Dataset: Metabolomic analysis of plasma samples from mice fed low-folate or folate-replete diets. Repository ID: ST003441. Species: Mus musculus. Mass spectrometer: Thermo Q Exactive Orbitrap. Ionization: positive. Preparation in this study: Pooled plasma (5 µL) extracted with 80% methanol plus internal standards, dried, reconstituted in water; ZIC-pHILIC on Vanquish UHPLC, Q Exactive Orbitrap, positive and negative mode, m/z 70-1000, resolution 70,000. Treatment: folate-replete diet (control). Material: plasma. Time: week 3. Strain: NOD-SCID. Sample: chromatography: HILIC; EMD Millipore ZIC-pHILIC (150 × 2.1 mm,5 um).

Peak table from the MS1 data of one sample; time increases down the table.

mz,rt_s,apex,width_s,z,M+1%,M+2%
212.087,792,2.2e5,25,-,-,-
236.073,792,2.0e5,40,-,-,-
261.121,792,1.1e5,37,-,-,-
400.887,792,8.2e4,25,-,-,-
252.049,792,7.5e4,30,-,-,-
193.095,793,1.1e5,23,-,-,-
382.876,793,1.0e5,31,-,-,-
447.347,793,7.4e4,33,-,-,-
141.051,793,7.3e4,39,-,-,-
212.127,793,7.2e4,13,-,-,-
396.915,794,1.4e5,41,-,-,-
212.011,794,9.2e4,19,-,-,-
322.910,796,7.3e4,24,-,-,-
164.067,797,1.2e5,61,-,-,-
391.960,797,1.1e5,45,-,-,-
128.954,798,5.8e5,43,-,-,-
220.925,798,1.6e5,53,-,-,-
308.091,804,2.2e5,13,-,-,-
246.181,807,2.1e5,22,-,-,-
209.075,809,1.5e5,36,-,-,-
130.104,809,9.0e4,13,-,-,-
147.106,810,2.9e5,8,-,-,-
130.080,810,1.5e5,19,-,-,-
267.059,810,7.4e4,27,-,-,-
147.065,811,1.7e5,16,-,-,-
130.046,811,1.5e5,16,-,-,-
434.334,811,9.9e4,60,-,-,-
225.090,811,7.8e4,30,-,-,-
147.107,813,3.2e5,8,-,-,-
130.081,813,2.5e5,14,-,-,-
226.086,813,1.7e5,30,-,-,-
251.135,813,1.2e5,27,-,-,-
289.053,813,8.5e4,17,-,-,-
130.125,814,1.6e5,21,-,-,-
413.164,814,1.3e5,17,-,-,-
147.121,814,1.3e5,21,-,-,-
102.091,814,1.1e5,31,-,-,-
811.603,814,7.8e4,23,-,-,-
359.164,815,5.6e5,19,1,13,-
293.218,815,3.1e5,17,-,-,-
207.051,815,2.3e5,21,-,-,-
499.253,815,9.5e4,14,-,-,-
505.257,815,9.1e4,16,-,-,-
416.028,815,8.2e4,24,-,-,-
315.187,816,3.3e5,18,1,29,15
90.095,816,2.8e5,21,-,-,-
154.124,816,2.6e5,21,-,-,-
101.107,816,1.8e5,19,-,-,-
331.165,816,1.8e5,21,-,-,-
527.252,816,1.6e5,17,-,-,-
402.164,816,1.6e5,27,-,-,-
137.116,816,1.6e5,10,-,-,-
267.113,816,1.0e5,28,-,-,-
483.275,816,7.7e4,13,-,-,-
185.069,817,2.8e5,21,-,-,-
210.109,817,1.8e5,30,-,-,-
315.200,817,1.5e5,17,-,-,-
112.076,817,1.5e5,18,-,-,-
311.035,817,1.1e5,18,-,-,-
367.178,817,1.0e5,18,-,-,-
154.130,817,7.4e4,27,-,-,-
337.169,819,2.1e5,19,-,-,-
353.147,819,1.2e5,23,-,-,-
477.270,819,1.1e5,19,-,-,-
147.124,819,7.7e4,10,-,-,-
347.074,819,7.3e4,18,-,-,-
136.100,820,2.0e5,18,-,-,-
147.122,820,9.3e4,14,-,-,-
521.234,820,7.7e4,14,-,-,-
177.109,821,3.0e5,23,-,-,-
130.048,821,1.5e5,16,-,-,-
130.105,821,1.3e5,8,-,-,-
225.052,821,9.5e4,35,-,-,-
366.214,822,1.0e5,25,-,-,-
273.068,822,9.3e4,27,-,-,-
199.091,823,1.8e5,23,-,-,-
385.028,823,8.4e4,29,-,-,-
363.046,825,1.3e5,31,-,-,-
469.015,825,7.8e4,28,-,-,-
231.069,826,2.0e5,24,-,-,-
208.191,829,9.4e4,307,-,-,-
249.067,831,7.7e4,34,-,-,-
212.087,832,2.1e5,27,-,-,-
207.124,832,8.0e4,16,-,-,-
212.109,833,8.2e4,16,-,-,-
136.076,837,7.4e4,6,-,-,-
70.065,838,2.7e5,6,-,-,-
918.261,838,1.4e5,16,-,-,-
199.143,838,8.0e4,14,-,-,-
910.198,839,1.4e5,10,-,-,-
212.015,839,9.5e4,36,-,-,-
447.346,839,8.1e4,25,-,-,-
233.915,840,1.3e5,87,-,-,-
860.994,840,9.7e4,10,-,-,-
175.182,842,3.7e5,11,-,-,-
253.096,842,1.5e5,29,-,-,-
371.315,842,8.3e4,20,-,-,-
70.065,843,4.5e5,6,-,-,-
175.098,843,9.0e4,10,-,-,-
175.108,844,3.9e5,11,-,-,-
175.060,844,3.3e5,12,-,-,-
853.431,844,2.8e5,13,-,-,-
212.084,844,2.2e5,31,-,-,-
175.111,845,9.2e5,11,-,-,-
175.179,845,4.6e5,19,-,-,-
235.057,845,2.0e5,17,-,-,-
175.104,845,1.6e5,12,-,-,-
144.066,845,1.2e5,155,-,-,-
157.108,846,3.1e5,25,-,-,-
175.131,846,2.5e5,12,-,-,-
131.101,846,1.1e5,20,-,-,-
175.127,848,9.7e5,25,-,-,-
219.083,848,9.5e5,19,-,-,-
70.065,848,5.5e5,18,-,-,-
179.090,848,2.8e5,19,-,-,-
393.194,848,1.6e5,13,-,-,-
853.497,848,1.4e5,11,-,-,-
175.091,848,1.3e5,19,-,-,-
415.176,848,1.2e5,10,-,-,-
122.084,848,1.1e5,20,-,-,-
237.081,848,1.1e5,18,-,-,-
408.188,848,9.6e4,13,-,-,-
384.220,848,8.6e4,74,-,-,-
391.052,848,8.5e4,7,-,-,-
317.059,848,8.0e4,8,-,-,-
259.075,849,1.2e5,20,-,-,-
185.060,849,8.3e4,22,-,-,-
207.109,850,3.8e5,18,-,-,-
371.212,850,3.7e5,13,-,-,-
167.104,850,3.2e5,23,-,-,-
349.230,850,2.4e5,12,-,-,-
229.091,850,1.7e5,20,-,-,-
381.220,850,1.6e5,10,-,-,-
235.913,850,1.2e5,82,-,-,-
434.334,850,1.1e5,127,-,-,-
189.098,850,1.1e5,12,-,-,-
180.074,850,1.0e5,17,-,-,-
114.103,850,9.7e4,25,-,-,-
359.238,850,9.2e4,8,-,-,-
74.023,850,9.1e4,20,-,-,-
241.065,850,7.8e4,24,-,-,-
116.071,851,8.6e5,26,-,-,-
396.214,851,4.6e5,17,-,-,-
184.130,851,4.4e5,28,-,-,-
212.084,851,2.5e5,6,-,-,-
213.075,851,2.1e5,16,-,-,-
238.115,851,1.9e5,20,-,-,-
198.104,851,1.3e5,19,-,-,-
187.131,851,1.2e5,22,-,-,-
195.123,851,9.3e4,25,-,-,-
87.079,851,8.3e4,20,-,-,-
393.290,851,7.3e4,104,-,-,-
138.105,852,2.7e5,25,-,-,-
853.558,852,1.6e5,11,-,-,-
75.075,852,1.3e5,24,-,-,-
131.129,852,1.1e5,20,-,-,-
127.098,852,9.4e4,12,-,-,-
130.050,852,7.5e4,8,-,-,-
185.136,854,2.2e5,18,-,-,-
254.092,854,1.3e5,20,-,-,-
80.049,854,8.4e4,22,-,-,-
73.065,857,9.7e5,172,-,-,-
423.182,858,8.2e4,65,-,-,-
212.085,860,2.3e5,16,-,-,-
218.936,864,7.5e4,203,-,-,-
813.684,866,9.4e4,7,-,-,-
70.065,868,1.8e5,19,-,-,-
102.055,869,6.6e5,10,-,-,-
156.138,872,8.7e4,200,-,-,-
212.179,874,7.4e4,19,-,-,-
147.113,880,1.0e6,72,-,-,-
212.176,880,1.0e5,66,-,-,-
396.915,881,1.7e5,178,-,-,-
251.000,886,8.6e4,24,-,-,-
673.229,890,2.0e5,103,-,-,-
304.899,896,1.4e5,207,-,-,-
110.071,898,1.0e5,175,-,-,-
382.876,899,1.3e5,204,-,-,-
674.231,899,7.6e4,39,-,-,-
212.014,902,1.3e5,25,-,-,-
205.086,902,1.2e5,249,-,-,-
139.018,902,1.1e5,218,-,-,-
215.016,902,9.0e4,115,-,-,-
212.178,915,1.3e5,22,-,-,-
318.938,915,9.1e4,87,-,-,-
420.332,915,7.6e4,16,-,-,-
352.909,920,9.8e4,137,-,-,-
97.991,923,1.6e5,320,-,-,-
207.124,924,1.1e5,120,-,-,-
178.123,924,8.0e4,193,-,-,-
190.050,929,8.5e4,192,-,-,-
156.077,930,6.0e5,189,-,-,-
212.078,930,8.2e4,30,-,-,-
165.088,931,2.3e5,178,-,-,-
82.014,937,7.4e4,281,-,-,-
212.016,938,8.4e4,5,-,-,-
130.050,940,9.3e4,176,-,-,-
212.127,940,8.0e4,62,-,-,-
391.960,944,1.3e5,154,-,-,-
147.076,944,8.1e4,132,-,-,-
